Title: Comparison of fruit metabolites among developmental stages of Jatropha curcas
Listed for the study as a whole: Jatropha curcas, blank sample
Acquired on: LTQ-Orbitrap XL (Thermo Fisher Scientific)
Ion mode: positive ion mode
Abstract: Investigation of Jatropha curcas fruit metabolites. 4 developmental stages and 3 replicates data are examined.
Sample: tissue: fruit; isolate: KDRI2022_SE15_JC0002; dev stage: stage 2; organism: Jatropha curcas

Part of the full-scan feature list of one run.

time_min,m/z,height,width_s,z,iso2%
4.88,223.982,1.9e5,16,-,-
4.88,143.050,1.7e5,22,-,-
4.88,532.419,1.7e5,18,-,-
4.88,546.917,1.6e5,19,2,-
4.88,417.440,1.5e5,18,-,-
4.88,444.984,1.5e5,21,1,-
4.88,110.003,1.4e5,19,-,-
4.88,111.008,1.4e5,18,-,-
4.88,418.939,1.3e5,19,2,-
4.88,151.027,1.1e5,26,-,-
4.88,533.419,1.0e5,21,-,-
4.88,122.537,1.0e5,18,-,-
4.88,525.904,9.8e4,19,-,-
4.88,296.943,9.5e4,21,-,-
4.88,131.022,9.4e4,17,-,-
4.88,151.048,8.4e4,19,-,-
4.88,639.885,8.2e4,15,-,-
4.88,447.934,7.5e4,18,-,-
4.88,240.953,7.5e4,19,-,-
4.88,224.987,7.3e4,22,-,-
4.88,471.913,7.1e4,18,-,-
4.88,346.975,6.8e4,22,-,-
4.88,111.061,6.7e4,24,-,-
4.88,110.000,6.7e4,22,-,-
4.88,182.958,6.7e4,18,-,-
4.88,107.001,6.4e4,24,-,-
4.88,669.881,6.4e4,10,-,-
4.90,270.946,3.7e5,22,-,-
4.90,139.527,3.2e5,29,-,-
4.90,223.984,2.4e5,16,-,-
4.90,223.995,1.2e5,15,-,-
4.90,111.006,1.2e5,16,-,-
4.90,431.437,1.1e5,21,-,-
4.90,545.918,1.1e5,16,-,-
4.90,380.963,1.1e5,16,2,-
4.90,575.413,1.1e5,12,-,-
4.90,289.985,1.0e5,21,2,-
4.90,582.584,9.6e4,13,3,-
4.90,110.509,9.5e4,21,-,-
4.90,490.944,8.7e4,19,3,-
4.90,265.023,8.5e4,18,-,-
4.90,461.431,8.4e4,18,-,-
4.90,641.884,8.2e4,18,-,-
4.90,224.985,7.7e4,22,-,-
4.90,640.883,7.3e4,21,-,-
4.90,446.935,7.3e4,16,2,-
4.90,153.042,7.1e4,22,-,-
4.90,671.879,7.1e4,15,-,-
4.90,267.981,6.9e4,13,-,-
4.90,227.991,6.9e4,22,-,-
4.93,337.970,6.5e5,22,1,41
4.93,130.522,5.9e5,19,-,-
4.93,411.924,2.0e5,18,-,-
4.93,418.438,1.4e5,16,-,-
4.93,140.526,1.3e5,16,-,-
4.93,544.923,1.2e5,10,3,-
4.93,476.928,1.1e5,19,3,-
4.93,330.007,1.0e5,19,-,-
4.93,489.927,1.0e5,12,-,-
4.93,474.430,9.1e4,18,-,-
4.93,223.979,8.4e4,13,-,-
4.93,460.933,8.4e4,19,-,-
4.93,517.423,7.7e4,12,-,-
4.93,611.890,7.4e4,21,-,-
4.93,208.082,7.1e4,22,-,-
4.93,568.397,6.9e4,10,2,-
4.95,261.031,4.8e5,19,1,23
4.95,105.003,4.6e5,21,1,-
4.95,218.984,4.0e5,21,1,28
4.95,310.976,3.6e5,22,-,-
4.95,383.929,3.6e5,21,-,-
4.95,410.924,3.5e5,21,-,-
4.95,119.014,2.7e5,25,-,-
4.95,442.986,2.6e5,21,-,-
4.95,475.929,2.5e5,9,2,-
4.95,170.062,2.0e5,6,-,-
4.95,468.914,1.9e5,21,-,-
4.95,183.963,1.8e5,22,-,-
4.95,532.920,1.8e5,18,-,-
4.95,131.521,1.7e5,9,-,-
4.95,280.980,1.6e5,21,2,-
4.95,366.965,1.5e5,16,-,-
4.95,167.067,1.4e5,25,-,-
4.95,417.940,1.3e5,21,-,-
4.95,134.045,1.3e5,15,-,-
4.95,474.930,1.2e5,18,-,-
4.95,338.968,1.2e5,24,-,-
4.95,432.436,1.2e5,24,-,-
4.95,182.955,1.0e5,22,-,-
4.95,531.420,1.0e5,18,-,-
4.95,533.918,1.0e5,18,2,-
4.95,339.469,1.0e5,21,-,-
4.95,545.418,8.2e4,21,-,-
4.95,419.937,8.1e4,6,-,-
4.95,585.893,7.7e4,19,-,-
4.95,582.396,7.7e4,18,-,-
4.95,290.983,7.4e4,22,-,-
4.95,554.900,7.4e4,16,-,-
4.95,188.729,6.5e4,24,-,-
4.95,313.970,6.4e4,16,-,-
